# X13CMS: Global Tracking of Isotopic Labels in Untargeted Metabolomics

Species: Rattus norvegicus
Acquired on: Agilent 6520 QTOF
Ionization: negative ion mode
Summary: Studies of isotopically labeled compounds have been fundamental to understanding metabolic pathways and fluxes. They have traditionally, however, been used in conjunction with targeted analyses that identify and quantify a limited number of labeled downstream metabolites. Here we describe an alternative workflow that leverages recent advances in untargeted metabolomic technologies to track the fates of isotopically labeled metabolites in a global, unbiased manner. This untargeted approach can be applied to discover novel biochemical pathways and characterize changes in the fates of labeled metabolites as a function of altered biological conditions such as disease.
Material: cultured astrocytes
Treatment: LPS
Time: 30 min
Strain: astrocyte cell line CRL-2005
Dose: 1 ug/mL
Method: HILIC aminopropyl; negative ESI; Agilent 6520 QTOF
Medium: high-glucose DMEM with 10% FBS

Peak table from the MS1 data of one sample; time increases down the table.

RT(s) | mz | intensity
1551 | 245.069 | 4.5e3
1552 | 909.312 | 2.7e3
1553 | 309.102 | 1.1e4
1553 | 493.161 | 3.2e3
1554 | 331.178 | 1.0e4
1555 | 356.182 | 6.4e3
1555 | 372.184 | 2.7e3
1555 | 497.247 | 2.6e3
1556 | 273.090 | 2.6e3
1557 | 314.184 | 4.3e3
1557 | 270.091 | 2.5e3
1558 | 285.098 | 5.7e3
1558 | 263.066 | 2.7e3
1559 | 441.232 | 3.3e3
1562 | 399.221 | 3.7e3
1562 | 365.065 | 2.8e3
1562 | 295.094 | 2.8e3
1563 | 325.157 | 7.3e3
1564 | 371.181 | 1.1e4
1565 | 185.080 | 1.0e4
1565 | 229.067 | 5.9e3
1565 | 358.170 | 3.9e3
1566 | 267.090 | 4.0e3
1566 | 227.199 | 3.4e3
1567 | 167.069 | 3.1e3
1569 | 105.036 | 1.4e4
1569 | 201.059 | 2.7e3
1570 | 201.030 | 4.9e3
1570 | 256.089 | 2.6e3
1570 | 277.119 | 2.5e3
1571 | 314.182 | 3.0e3
1574 | 263.064 | 2.6e3
1578 | 299.160 | 2.7e3
1579 | 295.091 | 2.6e3
1581 | 263.011 | 2.8e3
1581 | 193.052 | 8.6e3
1582 | 196.071 | 4.5e3
1582 | 227.194 | 3.0e3
1582 | 315.116 | 2.7e3
1585 | 286.064 | 2.5e3
1590 | 263.067 | 2.5e3
1591 | 136.034 | 4.2e3
1592 | 300.092 | 2.9e3
1594 | 286.065 | 2.8e3
1600 | 257.068 | 5.9e3
1600 | 303.111 | 3.2e3
1601 | 343.149 | 2.9e3
1602 | 151.025 | 1.2e4
1613 | 257.074 | 5.8e3
1629 | 286.061 | 3.8e3
1632 | 142.980 | 4.8e3
1632 | 167.066 | 2.5e3
1639 | 263.008 | 3.4e3
1648 | 143.023 | 5.1e3
1649 | 275.105 | 7.3e3
1652 | 142.980 | 4.1e3
1652 | 315.109 | 3.9e3
1655 | 301.094 | 7.0e3
1657 | 313.169 | 2.5e3
1662 | 283.031 | 3.4e3
1663 | 157.058 | 7.4e3
1665 | 269.085 | 5.0e3
1671 | 179.053 | 8.2e3
1671 | 87.009 | 7.7e3
1672 | 83.025 | 5.4e3
1672 | 331.176 | 3.0e3
1680 | 165.039 | 1.2e4
1685 | 258.983 | 2.9e3
1688 | 114.980 | 5.3e3
1688 | 56.996 | 3.3e3
1688 | 176.981 | 1.4e4
1688 | 262.954 | 2.8e3
1689 | 192.954 | 4.4e3
1693 | 181.007 | 1.0e4
1694 | 246.979 | 2.5e3
1696 | 143.015 | 4.1e3
1699 | 198.966 | 2.5e3
1703 | 174.990 | 6.3e3
1704 | 159.001 | 5.2e3
1708 | 299.003 | 5.9e3
1708 | 193.057 | 3.9e3
1709 | 236.990 | 5.9e3
1709 | 202.026 | 5.7e3
1709 | 158.998 | 5.1e3
1710 | 215.032 | 2.7e3
1714 | 256.991 | 3.5e3
1715 | 283.027 | 4.6e3
1715 | 285.099 | 3.3e3
1717 | 203.022 | 5.3e3
1718 | 221.052 | 4.2e3
1721 | 193.061 | 4.1e3
1728 | 348.136 | 9.5e3
1728 | 143.017 | 3.8e3
1730 | 281.245 | 3.0e3
1730 | 255.097 | 2.7e3
1732 | 305.020 | 3.1e3
1739 | 226.081 | 2.6e3
1741 | 143.020 | 4.0e3
1745 | 296.105 | 1.4e4
1745 | 193.067 | 4.9e3
1746 | 158.996 | 3.9e3
1748 | 284.265 | 5.5e3
1750 | 290.086 | 7.0e3
1757 | 158.991 | 4.2e3
1763 | 368.123 | 3.3e3
1763 | 193.070 | 6.0e3
1764 | 411.108 | 4.3e3
1766 | 285.106 | 4.8e3
1767 | 280.101 | 1.0e4
1769 | 389.113 | 2.9e3
1770 | 307.112 | 1.4e4
1771 | 118.049 | 7.5e3
1772 | 395.134 | 1.0e4
1772 | 143.019 | 4.0e3
1773 | 145.061 | 5.5e3
1774 | 312.129 | 3.7e3
1775 | 220.090 | 7.0e3
1777 | 242.078 | 3.3e3
1778 | 207.067 | 7.6e3
1779 | 335.114 | 2.6e3
1794 | 193.063 | 4.7e3
1794 | 143.020 | 4.0e3
1809 | 272.105 | 5.3e3
1813 | 193.058 | 4.7e3
1815 | 322.131 | 4.0e3
1816 | 215.032 | 3.1e3
1829 | 143.019 | 3.5e3
1833 | 158.997 | 3.4e3
1846 | 308.097 | 8.3e3
1847 | 247.039 | 2.9e3
1851 | 143.023 | 3.9e3
1854 | 247.036 | 3.0e3
1854 | 175.041 | 1.2e4
1854 | 68.996 | 3.5e3
1855 | 285.099 | 3.8e3
1857 | 271.085 | 2.8e3
1863 | 247.038 | 2.9e3
1869 | 61.989 | 1.1e4
1870 | 215.031 | 3.4e3
1871 | 252.968 | 5.4e3
1872 | 299.003 | 1.5e4
1874 | 381.003 | 3.1e3
1875 | 219.003 | 3.2e3
1877 | 143.021 | 3.0e3
1877 | 338.994 | 2.8e3
1878 | 256.993 | 6.9e3
1881 | 374.988 | 5.5e3
1882 | 218.004 | 9.0e3
1883 | 143.026 | 3.4e3
1883 | 220.994 | 3.4e3
1884 | 173.006 | 3.6e3
1885 | 359.011 | 7.2e3
1886 | 394.977 | 2.7e3
1886 | 154.946 | 2.6e3
1888 | 143.023 | 3.0e3
1890 | 332.981 | 2.8e3
1891 | 288.082 | 6.4e3
1894 | 172.956 | 1.4e4
1895 | 237.991 | 5.2e3
1895 | 343.034 | 3.9e3
1896 | 283.026 | 9.5e3
1898 | 317.000 | 3.8e3
1899 | 318.992 | 5.5e3
1901 | 143.025 | 3.5e3
1902 | 334.965 | 3.0e3
1909 | 221.052 | 6.0e3
1910 | 284.029 | 2.5e3
1912 | 241.013 | 3.8e3
1912 | 254.956 | 3.0e3
1913 | 187.008 | 3.9e3
1916 | 161.010 | 2.6e3
1917 | 156.002 | 3.1e3
1925 | 258.979 | 3.5e3
1927 | 159.013 | 1.3e4
1933 | 223.022 | 3.3e3
1938 | 252.968 | 4.0e3
1939 | 274.058 | 2.7e3
1940 | 267.071 | 2.6e3
1940 | 240.963 | 2.5e3
1942 | 410.167 | 2.5e3
1955 | 333.056 | 5.9e3
1959 | 143.027 | 2.9e3
1960 | 95.980 | 4.3e3
1960 | 132.981 | 4.2e3
1962 | 117.003 | 3.2e3
1963 | 134.969 | 5.2e3
1965 | 116.960 | 3.9e3
1967 | 76.970 | 1.4e4
1967 | 100.985 | 5.7e3
1967 | 90.971 | 2.8e3
1968 | 56.996 | 6.4e3
1968 | 122.967 | 2.5e3
1973 | 230.000 | 3.1e3
1974 | 154.010 | 1.3e4
1975 | 208.019 | 2.5e3
1975 | 214.026 | 6.6e3
1975 | 202.021 | 6.1e3
1977 | 135.039 | 1.4e4
1977 | 287.046 | 9.1e3
1978 | 115.002 | 4.5e3
1979 | 303.064 | 7.7e3
1979 | 323.041 | 6.2e3
1981 | 470.090 | 5.2e3
1981 | 304.069 | 2.8e3
1982 | 244.014 | 9.7e3
1983 | 486.077 | 4.3e3
1983 | 464.083 | 3.4e3
1984 | 333.054 | 8.0e3
1985 | 150.058 | 6.4e3
1985 | 484.105 | 5.3e3
1986 | 339.055 | 5.1e3
1986 | 130.042 | 4.0e3
1987 | 229.043 | 3.1e3
1989 | 353.030 | 1.1e4
1989 | 500.077 | 5.8e3
1989 | 506.088 | 3.5e3
1990 | 338.059 | 3.8e3
1990 | 478.093 | 3.3e3
1990 | 293.096 | 3.2e3
1990 | 522.061 | 3.1e3
1990 | 355.034 | 3.1e3
1990 | 151.061 | 2.7e3
1991 | 230.041 | 3.0e3
2001 | 202.019 | 4.2e3
2001 | 186.021 | 2.8e3
2002 | 184.000 | 6.3e3
2003 | 208.019 | 3.4e3
2004 | 809.147 | 1.2e4
2005 | 831.127 | 6.4e3
2006 | 540.048 | 1.1e4
2007 | 236.990 | 3.0e3
2010 | 160.060 | 1.2e4
2010 | 684.076 | 5.6e3
2010 | 562.030 | 3.9e3
2010 | 245.111 | 2.8e3
2012 | 202.024 | 3.6e3
2012 | 667.112 | 2.8e3
2020 | 189.001 | 3.3e3
2022 | 90.971 | 2.6e3
2035 | 286.110 | 2.8e3
2036 | 303.128 | 4.5e3
2037 | 114.980 | 2.7e3
2041 | 260.021 | 5.8e3
2043 | 181.007 | 3.0e3
2046 | 274.058 | 3.3e3
2047 | 95.980 | 4.6e3
2048 | 56.996 | 1.2e4
2050 | 122.966 | 4.8e3
2051 | 166.956 | 3.1e3
2056 | 174.988 | 2.6e3
2057 | 167.026 | 2.5e3
2059 | 195.048 | 2.5e3
2060 | 274.101 | 4.5e3
2061 | 118.048 | 5.1e3
2062 | 95.972 | 4.4e3
2063 | 280.035 | 6.7e3
2063 | 266.037 | 4.1e3
2063 | 169.044 | 3.1e3
2064 | 278.044 | 1.1e4
2064 | 178.968 | 5.0e3
2064 | 427.122 | 4.1e3
2064 | 548.185 | 3.1e3
2065 | 180.950 | 8.4e3
2065 | 122.981 | 5.1e3
2065 | 228.061 | 5.1e3
2065 | 142.995 | 3.2e3
2066 | 182.057 | 1.5e4
2066 | 78.959 | 1.2e4
2066 | 461.108 | 7.0e3
2066 | 425.142 | 5.0e3
2066 | 449.103 | 4.1e3
2066 | 483.090 | 3.1e3
2067 | 60.993 | 5.8e3
2067 | 167.031 | 3.2e3
2068 | 118.951 | 2.9e3
2070 | 144.975 | 5.6e3
2075 | 154.061 | 4.6e3
2082 | 143.030 | 2.6e3
2091 | 248.075 | 7.7e3
2092 | 497.163 | 3.7e3
2093 | 274.057 | 2.7e3
2097 | 61.989 | 1.2e4
2098 | 143.030 | 2.9e3
2109 | 221.053 | 2.9e3
2112 | 281.056 | 4.2e3
2119 | 92.034 | 3.1e3
2120 | 181.006 | 3.5e3
2122 | 239.014 | 1.1e4
2125 | 188.938 | 2.7e3
2125 | 261.000 | 2.7e3
2126 | 442.107 | 3.3e3
2129 | 185.075 | 3.1e3
2129 | 281.245 | 2.5e3
2136 | 166.956 | 3.3e3
2138 | 179.051 | 2.8e3
2143 | 122.967 | 4.9e3
2146 | 100.985 | 1.0e4
2147 | 194.920 | 3.0e3
2147 | 143.030 | 2.8e3
2164 | 261.110 | 4.0e3
2164 | 193.051 | 3.6e3
2165 | 328.055 | 5.3e3
2175 | 307.077 | 5.9e3
2175 | 194.904 | 3.8e3
2177 | 116.960 | 6.6e3
2178 | 308.074 | 2.7e3
2183 | 194.931 | 3.0e3
2186 | 193.052 | 4.0e3
2201 | 199.967 | 5.2e3
2202 | 376.031 | 3.0e3
2203 | 194.932 | 2.9e3
2203 | 668.177 | 2.6e3
2204 | 308.095 | 1.1e4
2204 | 243.059 | 2.7e3
2205 | 336.097 | 4.4e3
2206 | 375.027 | 1.2e4
2207 | 316.122 | 5.4e3
2207 | 315.118 | 4.4e3
2207 | 391.001 | 3.1e3
2211 | 313.117 | 3.1e3
2229 | 667.183 | 3.9e3
2231 | 151.983 | 2.5e3
2233 | 194.904 | 5.2e3
2234 | 194.930 | 3.2e3
2236 | 297.037 | 5.6e3
2236 | 317.021 | 5.0e3
2236 | 176.043 | 2.8e3
2238 | 296.043 | 6.3e3
2252 | 154.946 | 4.4e3
2265 | 174.957 | 2.9e3
2268 | 232.922 | 4.0e3
2269 | 173.956 | 3.3e3
2277 | 274.058 | 3.0e3
2283 | 174.954 | 3.3e3
2284 | 527.163 | 1.2e4
2285 | 365.136 | 1.0e4
2287 | 245.110 | 4.7e3
2288 | 366.140 | 2.8e3
2289 | 548.142 | 2.9e3
2290 | 259.124 | 3.2e3
2291 | 194.908 | 8.5e3
2295 | 134.971 | 6.6e3
2298 | 174.953 | 3.0e3
2300 | 116.927 | 4.9e3
2301 | 231.096 | 6.6e3
2301 | 340.056 | 3.2e3
2305 | 133.013 | 6.8e3
2305 | 189.050 | 3.9e3
2307 | 203.064 | 3.4e3
2308 | 174.955 | 3.1e3
2309 | 274.058 | 2.6e3
2310 | 233.077 | 2.8e3
2315 | 267.089 | 8.1e3
2316 | 353.054 | 3.4e3
2318 | 233.080 | 3.1e3
2318 | 231.088 | 2.8e3
2320 | 507.052 | 8.0e3
2321 | 78.960 | 6.3e3
2321 | 285.098 | 2.9e3
2322 | 431.064 | 2.5e3
2323 | 32.981 | 4.7e3
2323 | 544.125 | 4.2e3
2323 | 232.008 | 3.0e3
2324 | 210.026 | 1.5e4
2324 | 379.093 | 9.9e3
2324 | 689.165 | 6.4e3
2324 | 545.155 | 6.0e3
2324 | 371.045 | 5.7e3
2324 | 395.062 | 3.4e3
2325 | 351.099 | 1.5e4
2325 | 229.132 | 9.6e3
2325 | 188.055 | 3.5e3
2326 | 233.084 | 2.6e3
2327 | 685.193 | 1.3e4
2327 | 239.057 | 1.0e4
2327 | 707.174 | 3.3e3
2328 | 265.073 | 2.6e3
2330 | 373.079 | 8.3e3
2330 | 159.065 | 6.0e3
2330 | 194.933 | 2.8e3
2331 | 218.066 | 3.4e3
2332 | 194.904 | 3.9e3
2334 | 174.040 | 5.8e3
2334 | 174.952 | 2.7e3
2336 | 99.042 | 4.9e3
2337 | 175.048 | 1.1e4
2339 | 189.074 | 4.3e3
2341 | 145.049 | 4.1e3
2341 | 194.931 | 2.8e3
2342 | 238.977 | 4.9e3
2342 | 174.956 | 2.5e3
2344 | 187.095 | 3.7e3
2344 | 463.111 | 2.5e3
2345 | 173.083 | 2.7e3
2346 | 131.034 | 1.4e4
2353 | 178.985 | 2.6e3
2355 | 257.026 | 3.1e3
2359 | 273.018 | 2.7e3
2361 | 136.023 | 1.3e4
2362 | 196.070 | 4.5e3
